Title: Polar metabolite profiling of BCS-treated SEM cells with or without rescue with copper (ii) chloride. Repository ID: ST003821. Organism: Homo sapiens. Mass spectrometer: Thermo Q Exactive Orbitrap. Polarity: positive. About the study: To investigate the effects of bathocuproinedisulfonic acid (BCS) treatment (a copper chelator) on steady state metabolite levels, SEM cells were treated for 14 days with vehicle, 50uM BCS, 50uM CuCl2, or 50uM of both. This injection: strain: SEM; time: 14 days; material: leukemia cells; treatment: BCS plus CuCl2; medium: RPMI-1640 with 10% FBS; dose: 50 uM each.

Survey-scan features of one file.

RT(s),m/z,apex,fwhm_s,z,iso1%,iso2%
111,866.033,9.5e5,7,-,-,-
111,730.569,8.9e5,15,-,-,-
112,760.576,1.0e8,16,1,46,13
112,732.549,4.9e7,15,1,44,21
112,746.565,9.9e6,16,1,42,14
112,706.532,7.6e6,15,1,42,14
112,718.569,6.0e6,15,1,41,26
112,730.534,5.9e6,13,1,52,-
112,772.577,5.7e6,13,1,47,-
112,704.518,2.6e6,12,1,49,-
112,81.394,2.4e6,13,-,-,-
112,84.620,2.3e6,15,-,-,-
112,770.597,2.1e6,13,1,44,-
112,800.609,1.8e6,15,1,60,-
112,716.553,1.8e6,10,1,45,-
112,425.009,1.8e6,9,-,-,-
112,336.325,1.2e6,12,-,-,-
112,692.551,1.1e6,13,1,42,-
112,84.507,1.1e6,16,-,-,-
112,690.535,1.0e6,10,1,53,-
112,352.319,8.9e5,13,-,-,-
114,393.285,5.3e7,10,1,22,3
114,163.075,3.6e7,15,1,12,-
114,376.258,2.3e7,10,1,25,3
114,343.152,1.3e7,10,1,22,-
114,746.601,7.2e6,16,1,55,23
114,360.179,6.4e6,10,1,25,-
114,470.067,2.3e6,12,1,22,-
114,352.159,2.2e6,9,1,12,-
114,401.205,1.9e6,10,1,28,-
114,329.004,1.5e6,13,-,-,-
114,397.177,9.9e5,12,-,-,-
114,720.546,9.6e5,15,1,54,-
114,802.624,8.9e5,15,1,30,-
115,788.608,5.5e7,17,1,45,13
115,434.311,1.1e7,12,1,24,4
115,118.065,8.9e6,7,1,9,-
115,311.184,6.3e6,9,1,18,9
115,774.592,4.8e6,16,-,-,-
115,763.590,3.2e6,17,-,-,-
115,774.629,3.2e6,17,1,46,13
115,319.225,2.5e6,12,1,22,-
115,87.623,2.3e6,15,-,-,-
115,77.038,1.6e6,12,-,-,-
115,773.617,1.6e6,15,-,-,-
115,816.639,1.5e6,19,-,-,-
115,327.007,1.5e6,10,-,-,-
115,87.734,1.1e6,13,-,-,-
115,441.125,1.1e6,13,-,-,-
115,650.436,1.0e6,10,1,25,-
115,463.363,9.3e5,12,-,-,-
115,842.653,9.2e5,16,1,43,-
117,149.060,2.6e8,10,1,0,-
117,315.122,8.0e7,10,1,18,3
117,332.148,6.9e7,10,1,20,3
117,150.063,2.8e7,10,1,4,-
117,105.033,7.1e6,10,1,8,-
117,373.174,3.9e6,10,1,20,-
117,279.158,1.4e6,17,-,-,-
117,171.138,1.1e6,12,-,-,-
117,530.288,1.1e6,9,1,32,-
118,260.164,3.2e6,10,1,17,-
118,701.552,2.1e6,13,1,45,-
118,205.158,1.8e6,10,-,-,-
118,265.179,1.4e6,12,-,-,-
118,184.073,1.3e6,20,-,-,-
120,703.569,2.1e7,13,1,41,11
120,239.128,1.0e7,7,1,13,-
120,862.618,2.0e6,13,1,46,-
120,813.677,1.9e6,21,1,64,-
120,317.210,1.5e6,16,-,-,-
120,675.536,1.1e6,12,1,41,-
120,299.199,1.1e6,16,-,-,-
120,303.231,1.1e6,15,-,-,-
120,316.210,1.0e6,10,-,-,-
120,78.174,9.5e5,10,-,-,-
120,263.164,9.1e5,10,-,-,-
121,228.195,1.7e7,12,1,14,-
121,348.063,6.1e6,9,1,14,-
121,309.226,1.7e6,7,-,-,-
121,365.094,1.5e6,10,1,29,-
121,358.367,1.5e6,18,1,21,-
121,301.215,1.4e6,16,1,22,-
121,211.169,1.3e6,10,-,-,-
121,158.154,1.3e6,46,-,-,-
121,378.986,1.3e6,9,-,-,-
121,193.159,1.1e6,12,-,-,-
121,192.138,9.8e5,9,-,-,-
121,276.159,9.5e5,10,-,-,-
121,191.164,9.5e5,9,-,-,-
121,333.205,8.8e5,21,-,-,-
122,264.078,6.3e6,9,1,13,32
122,214.180,1.2e6,10,-,-,-
124,335.105,1.6e7,7,1,16,-
124,160.043,1.3e7,7,1,6,4
124,176.071,6.4e6,7,1,10,-
124,524.371,3.8e6,10,1,25,-
124,217.107,1.2e6,9,-,-,-
124,356.013,1.0e6,9,-,-,-
124,357.087,9.9e5,7,-,-,-
